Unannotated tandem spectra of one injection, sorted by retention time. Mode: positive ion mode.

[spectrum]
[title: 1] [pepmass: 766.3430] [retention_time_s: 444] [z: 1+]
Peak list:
{766.3434, 100}
{750.0284, 2}
{748.7795, 2}
{748.6101, 4}
{748.3341, 100}
{748.2881, 4}
{730.2736, 4}
{460.1945, 11}
{458.2196, 3}
{449.7950, 6}
{443.8776, 2}
{443.3313, 3}
{443.1857, 10}
{443.1494, 5}
{442.1856, 85}
{213.0986, 6}

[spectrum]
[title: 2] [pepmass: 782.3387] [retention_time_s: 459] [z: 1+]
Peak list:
{782.3401, 44}
{764.3292, 5}
{458.1823, 26}
{441.1758, 3}
{440.1721, 100}
{307.1554, 4}

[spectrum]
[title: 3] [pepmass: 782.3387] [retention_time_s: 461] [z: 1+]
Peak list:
{782.3394, 49}
{764.3270, 6}
{458.1821, 29}
{441.1720, 2}
{440.1718, 100}
{307.1535, 4}
{289.1448, 1}
{213.1026, 1}

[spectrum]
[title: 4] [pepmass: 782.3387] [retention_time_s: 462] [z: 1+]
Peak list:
{782.3396, 51}
{764.3264, 7}
{458.1824, 34}
{441.1736, 3}
{440.1716, 100}
{307.1536, 5}

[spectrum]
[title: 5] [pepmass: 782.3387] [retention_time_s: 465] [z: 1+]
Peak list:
{782.3381, 49}
{764.3243, 7}
{746.3167, 2}
{458.1820, 28}
{441.1706, 2}
{440.1718, 100}
{307.1548, 3}
{159.0444, 1}

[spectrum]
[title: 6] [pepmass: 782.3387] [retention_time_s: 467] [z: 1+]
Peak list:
{782.3375, 37}
{764.3155, 5}
{764.0867, 2}
{746.3220, 2}
{458.1811, 25}
{441.1680, 5}
{440.1703, 100}
{307.1520, 4}
{213.1037, 2}

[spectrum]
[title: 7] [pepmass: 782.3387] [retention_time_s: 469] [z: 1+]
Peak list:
{782.3389, 41}
{777.3248, 2}
{764.3316, 9}
{729.2471, 3}
{476.2690, 5}
{459.1822, 2}
{458.1806, 28}
{441.1729, 3}
{440.1715, 100}
{368.1088, 4}
{307.1484, 5}

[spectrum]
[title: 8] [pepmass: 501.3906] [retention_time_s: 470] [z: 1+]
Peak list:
{501.3908, 100}
{280.2288, 6}
{257.0983, 6}
{224.0916, 1}
{194.1264, 16}
{147.0784, 3}
{125.0565, 7}
{67.0528, 5}

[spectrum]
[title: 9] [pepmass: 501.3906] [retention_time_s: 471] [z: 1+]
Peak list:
{501.3903, 100}
{437.2176, 8}
{301.1083, 20}
{211.0148, 8}
{203.1391, 13}
{197.1088, 23}
{194.1307, 7}
{189.0555, 5}
{159.1176, 3}
{157.0520, 3}
{148.0374, 11}
{125.0558, 5}
{125.0249, 17}
{84.9587, 11}

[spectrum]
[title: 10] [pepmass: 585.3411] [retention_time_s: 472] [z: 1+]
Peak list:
{585.3435, 8}
{567.3260, 9}
{549.3209, 14}
{319.1529, 33}
{301.1432, 100}
{280.1795, 3}
{275.1610, 1}
{261.1866, 2}
{203.0339, 1}
{193.0492, 1}
{187.0415, 2}
{186.2215, 2}
{83.0848, 1}

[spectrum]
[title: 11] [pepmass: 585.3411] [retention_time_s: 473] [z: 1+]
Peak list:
{302.1486, 3}
{301.1436, 100}
{289.1414, 3}
{283.1328, 4}
{259.1305, 2}
{245.0778, 2}
{231.0652, 5}
{220.0667, 2}
{217.0512, 12}
{215.0680, 3}
{205.0861, 3}
{203.0341, 47}
{201.0562, 2}
{187.0396, 4}
{177.0167, 2}
{163.1503, 3}
{163.0756, 5}
{149.0588, 4}
{135.0416, 2}
{127.1127, 3}
{97.1001, 4}
{55.0528, 4}

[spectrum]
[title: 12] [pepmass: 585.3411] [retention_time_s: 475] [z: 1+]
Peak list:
{585.3405, 8}
{567.3272, 9}
{549.3213, 10}
{321.1691, 1}
{319.1539, 44}
{307.1588, 1}
{302.1457, 2}
{301.1436, 100}
{261.1821, 1}
{217.0521, 1}
{203.0337, 1}
{186.2292, 1}
{131.0710, 1}
{127.1097, 2}

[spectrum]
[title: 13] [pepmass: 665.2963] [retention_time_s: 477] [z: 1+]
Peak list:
{360.1542, 2}
{359.1516, 49}
{308.1543, 1}
{307.1543, 100}
{290.1451, 1}
{289.1451, 9}
{230.0914, 12}
{159.0401, 2}
{130.0645, 3}

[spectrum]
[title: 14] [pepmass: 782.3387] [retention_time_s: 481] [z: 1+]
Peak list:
{746.3220, 2}
{738.3837, 3}
{719.2657, 2}
{666.2247, 1}
{493.2596, 3}
{458.1852, 6}
{441.3167, 1}
{441.1753, 3}
{440.4833, 1}
{440.4541, 1}
{440.1707, 100}
{308.1601, 2}
{307.1529, 23}
{289.1414, 4}
{228.0776, 5}
{207.9937, 2}
{201.1031, 2}
{184.0714, 6}

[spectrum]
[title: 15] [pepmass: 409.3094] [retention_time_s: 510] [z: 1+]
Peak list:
{409.3083, 100}
{391.3000, 8}
{381.3122, 2}
{373.2852, 2}
{363.3031, 2}
{269.1891, 8}
{267.1747, 16}
{265.1627, 2}
{263.1767, 3}
{249.1638, 2}
{239.1783, 2}
{221.1394, 1}
{213.1285, 5}
{211.1491, 1}
{188.2247, 4}
{187.2216, 21}
{186.2209, 96}
{177.1638, 2}
{145.1023, 2}
{111.1095, 2}
{57.0684, 6}
{43.0543, 5}

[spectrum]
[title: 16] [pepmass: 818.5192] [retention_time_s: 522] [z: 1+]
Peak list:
{818.5195, 9}
{512.3726, 24}
{380.3409, 3}
{379.3355, 77}
{309.2593, 2}
{308.1559, 3}
{307.1536, 100}
{289.1484, 1}
{254.1422, 1}
{229.1938, 2}
{134.0444, 4}
{83.0865, 2}

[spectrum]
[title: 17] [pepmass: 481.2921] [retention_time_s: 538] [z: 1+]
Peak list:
{481.2861, 25}
{355.2237, 100}
{280.1171, 25}
{93.0712, 9}

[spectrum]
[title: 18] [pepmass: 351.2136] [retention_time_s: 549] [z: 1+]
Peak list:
{351.2138, 100}
{333.2055, 16}
{327.0928, 7}
{307.1295, 13}
{289.2225, 2}
{287.1211, 4}
{277.1427, 17}
{275.2200, 1}
{275.1946, 5}
{233.1451, 3}
{223.1344, 3}
{195.0957, 18}
{175.0361, 5}
{153.0488, 5}
{105.0286, 7}
{99.0785, 8}
{63.0859, 2}
{62.9815, 2}

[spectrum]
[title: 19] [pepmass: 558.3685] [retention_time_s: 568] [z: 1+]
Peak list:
{537.3261, 19}
{468.2838, 10}
{457.2726, 5}
{425.3389, 3}
{425.2961, 8}
{416.2147, 3}
{283.1750, 5}
{134.0430, 4}
{102.0908, 98}
{101.0698, 31}
{60.0440, 100}

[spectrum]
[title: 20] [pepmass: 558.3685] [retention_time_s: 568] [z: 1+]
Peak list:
{345.1624, 4}
{264.1505, 3}
{195.1172, 3}
{134.0444, 12}
{102.0907, 7}
{95.0844, 3}
{88.0410, 13}
{67.0553, 4}
{60.0434, 100}
{59.0591, 4}

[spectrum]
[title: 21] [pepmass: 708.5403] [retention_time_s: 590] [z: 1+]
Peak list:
{708.5353, 100}
{704.4655, 14}
{571.3934, 10}
{530.3564, 8}
{528.4788, 58}
{516.4697, 15}
{510.4666, 73}
{482.4576, 10}
{353.4239, 12}
{340.3188, 18}
{308.2508, 23}
{279.0381, 8}
{276.2653, 49}
{259.2416, 7}

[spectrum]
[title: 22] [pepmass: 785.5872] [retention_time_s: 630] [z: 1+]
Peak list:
{785.5894, 100}
{575.5034, 2}
{337.2732, 3}
{313.2722, 3}
{263.2359, 1}
{221.1496, 1}
{185.0762, 10}
{184.0725, 94}
{86.0932, 1}

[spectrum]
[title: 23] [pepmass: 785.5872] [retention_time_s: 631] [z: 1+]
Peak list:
{785.5876, 100}
{744.5316, 1}
{600.5017, 1}
{575.5071, 1}
{359.2543, 1}
{337.2657, 2}
{331.2813, 1}
{313.2723, 4}
{207.9949, 1}
{185.0754, 11}
{184.0729, 84}
{95.0809, 1}

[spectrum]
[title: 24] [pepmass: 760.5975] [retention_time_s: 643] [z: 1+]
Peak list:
{760.6047, 100}
{756.4211, 1}
{756.0404, 1}
{745.9470, 1}
{576.5031, 4}
{575.9713, 1}
{575.9216, 1}
{575.5019, 27}
{498.3675, 3}
{480.2586, 2}
{263.2357, 1}
{236.1465, 1}
{184.0729, 19}
{111.0802, 1}
{109.0970, 2}
{105.0555, 2}
{102.0905, 2}

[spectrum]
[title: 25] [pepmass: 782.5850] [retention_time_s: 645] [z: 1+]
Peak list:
{782.5878, 11}
{708.5458, 16}
{696.5264, 8}
{695.5205, 100}
{679.5027, 5}
{575.5013, 4}
{417.2951, 4}
{415.2813, 4}
{393.2960, 5}
{376.3234, 3}
{207.9977, 16}
{184.0721, 61}
{146.9817, 6}
{124.9976, 3}
{102.0925, 4}
{102.0729, 3}
{101.0697, 6}
{85.0280, 4}
{71.0845, 5}
{60.0441, 21}
{57.0316, 4}
{41.0371, 3}

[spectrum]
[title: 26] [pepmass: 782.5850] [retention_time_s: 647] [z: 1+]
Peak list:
{782.5929, 14}
{708.5541, 16}
{696.5265, 8}
{695.5206, 100}
{478.2837, 4}
{471.3499, 3}
{443.2652, 5}
{415.2784, 4}
{343.2579, 3}
{288.1231, 3}
{207.9983, 23}
{184.0718, 52}
{146.9816, 4}
{120.9656, 12}
{113.0594, 9}
{102.0921, 3}
{95.0840, 6}
{86.0932, 3}
{85.0285, 5}
{60.0436, 15}
{59.0588, 4}
{41.0375, 9}

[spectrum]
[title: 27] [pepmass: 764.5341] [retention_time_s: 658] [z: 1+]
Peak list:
{102.0909, 100}
{101.0703, 49}
{60.0437, 89}
{59.0594, 6}

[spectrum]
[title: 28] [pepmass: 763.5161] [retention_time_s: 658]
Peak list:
{763.5160, 31}
{102.0906, 13}
{101.0705, 100}
{60.0436, 8}
{59.0593, 3}

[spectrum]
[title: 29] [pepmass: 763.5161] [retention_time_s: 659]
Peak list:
{102.0906, 4}
{101.0705, 100}
{60.0437, 31}
{59.0596, 23}

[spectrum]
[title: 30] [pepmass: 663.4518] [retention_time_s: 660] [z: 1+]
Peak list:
{607.3905, 1}
{551.3286, 10}
{496.2697, 4}
{495.2655, 100}
{440.2003, 1}
{439.2025, 40}
{383.1401, 11}
{363.1692, 2}
{327.0739, 2}
{57.0689, 6}

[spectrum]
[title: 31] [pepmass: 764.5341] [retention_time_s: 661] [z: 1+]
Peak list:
{102.0907, 22}
{101.0703, 19}
{60.0438, 100}
{59.0596, 5}

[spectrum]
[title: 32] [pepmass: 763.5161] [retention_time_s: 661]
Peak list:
{763.5172, 30}
{102.0906, 21}
{101.0705, 100}
{60.0435, 8}
{59.0594, 2}

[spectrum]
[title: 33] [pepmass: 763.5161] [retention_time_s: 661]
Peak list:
{102.0908, 11}
{101.0704, 100}
{60.0436, 11}
{59.0595, 7}

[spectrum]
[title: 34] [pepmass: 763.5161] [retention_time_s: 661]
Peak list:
{102.0904, 5}
{101.0704, 100}
{60.0435, 38}
{59.0595, 27}

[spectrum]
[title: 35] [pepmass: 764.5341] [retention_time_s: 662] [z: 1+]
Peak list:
{764.5359, 45}
{102.0910, 100}
{101.0703, 28}
{60.0437, 42}
{59.0594, 1}

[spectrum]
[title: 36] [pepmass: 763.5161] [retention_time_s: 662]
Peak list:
{763.5173, 27}
{102.0908, 10}
{101.0705, 100}
{60.0436, 6}
{59.0599, 2}

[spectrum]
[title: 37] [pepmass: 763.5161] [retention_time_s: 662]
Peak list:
{102.0909, 3}
{101.0704, 100}
{60.0436, 27}
{59.0595, 26}

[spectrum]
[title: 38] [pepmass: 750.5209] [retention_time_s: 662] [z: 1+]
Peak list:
{750.5215, 39}
{88.0752, 100}
{88.0508, 1}
{87.0936, 2}
{60.0434, 14}

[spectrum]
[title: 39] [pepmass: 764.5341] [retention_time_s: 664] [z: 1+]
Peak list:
{764.5344, 43}
{103.0923, 1}
{102.0909, 100}
{101.0704, 42}
{60.0436, 39}

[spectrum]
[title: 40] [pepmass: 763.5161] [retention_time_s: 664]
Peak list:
{102.0907, 4}
{101.0703, 100}
{60.0436, 22}
{59.0595, 26}

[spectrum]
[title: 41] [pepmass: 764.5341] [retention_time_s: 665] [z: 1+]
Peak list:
{764.5333, 35}
{102.0908, 100}
{101.0703, 50}
{60.0437, 35}
{59.0592, 2}

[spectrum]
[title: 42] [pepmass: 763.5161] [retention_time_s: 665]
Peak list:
{763.5175, 21}
{102.0906, 14}
{101.0703, 100}
{60.0435, 5}
{59.0596, 4}

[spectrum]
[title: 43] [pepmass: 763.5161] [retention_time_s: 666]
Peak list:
{102.0908, 3}
{101.0702, 100}
{60.0435, 22}
{59.0596, 29}

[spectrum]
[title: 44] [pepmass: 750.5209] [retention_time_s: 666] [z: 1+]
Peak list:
{750.5201, 34}
{691.4646, 2}
{88.1059, 2}
{88.0745, 100}
{87.0903, 13}
{60.0438, 5}
{43.0195, 1}

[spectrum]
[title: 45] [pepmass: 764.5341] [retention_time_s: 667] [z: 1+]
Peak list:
{764.5318, 26}
{663.4381, 1}
{102.0909, 100}
{101.0703, 48}
{60.0439, 31}

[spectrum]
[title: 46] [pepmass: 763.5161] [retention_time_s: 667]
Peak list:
{763.5172, 22}
{729.4924, 1}
{102.0904, 10}
{101.0703, 100}
{60.0437, 5}

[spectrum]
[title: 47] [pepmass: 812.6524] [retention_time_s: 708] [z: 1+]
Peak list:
{812.6513, 21}
{795.6225, 21}
{777.6114, 6}
{603.4392, 4}
{599.5598, 7}
{590.4194, 7}
{503.4596, 5}
{475.4313, 5}
{465.4464, 8}
{339.1924, 6}
{259.2410, 5}
{251.1286, 6}
{233.2278, 6}
{231.2166, 6}
{217.1898, 5}
{197.0800, 100}
{163.1471, 7}
{149.1351, 4}
{137.1339, 6}
{123.1158, 6}
{83.0834, 5}
{58.0648, 6}

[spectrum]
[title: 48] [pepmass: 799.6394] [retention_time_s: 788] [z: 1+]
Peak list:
{799.6367, 100}
{796.0040, 2}
{627.7670, 1}
{627.5361, 2}
{606.5604, 3}
{606.0494, 1}
{605.7006, 1}
{605.5390, 2}
{517.3867, 6}
{516.3602, 2}
{515.9362, 1}
{515.3687, 15}
{495.4025, 5}
{493.3908, 1}
{490.8984, 1}
{265.2527, 2}
{249.2550, 2}
{235.1280, 2}
{195.0973, 13}
{109.1002, 1}
{83.0862, 2}
{71.0846, 12}

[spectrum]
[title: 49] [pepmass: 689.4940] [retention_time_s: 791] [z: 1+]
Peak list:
{689.4924, 100}
{685.4975, 3}
{519.4962, 2}
{518.8842, 3}
{517.8618, 2}
{517.3852, 78}
{495.3956, 5}
{475.3112, 1}
{405.2264, 54}
{383.2384, 10}
{195.0988, 14}
{155.1058, 5}
{123.1194, 3}
{119.0876, 4}
{109.1000, 19}
{85.1021, 5}
{85.0638, 4}
{67.0531, 12}
{57.0709, 8}

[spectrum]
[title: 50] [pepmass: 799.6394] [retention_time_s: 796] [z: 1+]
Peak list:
{799.6391, 100}
{627.5345, 14}
{606.1858, 1}
{605.5485, 11}
{517.3869, 22}
{515.6771, 1}
{515.3661, 17}
{493.3904, 5}
{267.2661, 2}
{265.2527, 1}
{195.1003, 9}
{121.0989, 3}
{109.1001, 4}
{95.0836, 5}
{85.0986, 4}
{81.0758, 1}
{71.0845, 2}
{69.0682, 4}
{67.0524, 2}
{55.0526, 2}

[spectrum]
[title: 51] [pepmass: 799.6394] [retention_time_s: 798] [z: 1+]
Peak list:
{799.6391, 100}
{628.5380, 6}
{627.5276, 6}
{605.5458, 11}
{587.4754, 1}
{546.4255, 2}
{517.3851, 13}
{516.3682, 3}
{515.3677, 14}
{493.3832, 7}
{483.2270, 3}
{195.1924, 1}
{195.0992, 23}
{181.0445, 1}
{149.1285, 5}
{133.1085, 1}
{109.1002, 8}
{85.1020, 4}
{83.0863, 7}

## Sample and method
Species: Penicillium atrosanguineum
MS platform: 6545 Q-TOF LC/MS
Study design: Penicillium atrosanguineum was grown on various growth media and carbon sources to find what triggers production of the radical phoenicin. Extracts were analysed by LC-MS and molecular networking.
Preparation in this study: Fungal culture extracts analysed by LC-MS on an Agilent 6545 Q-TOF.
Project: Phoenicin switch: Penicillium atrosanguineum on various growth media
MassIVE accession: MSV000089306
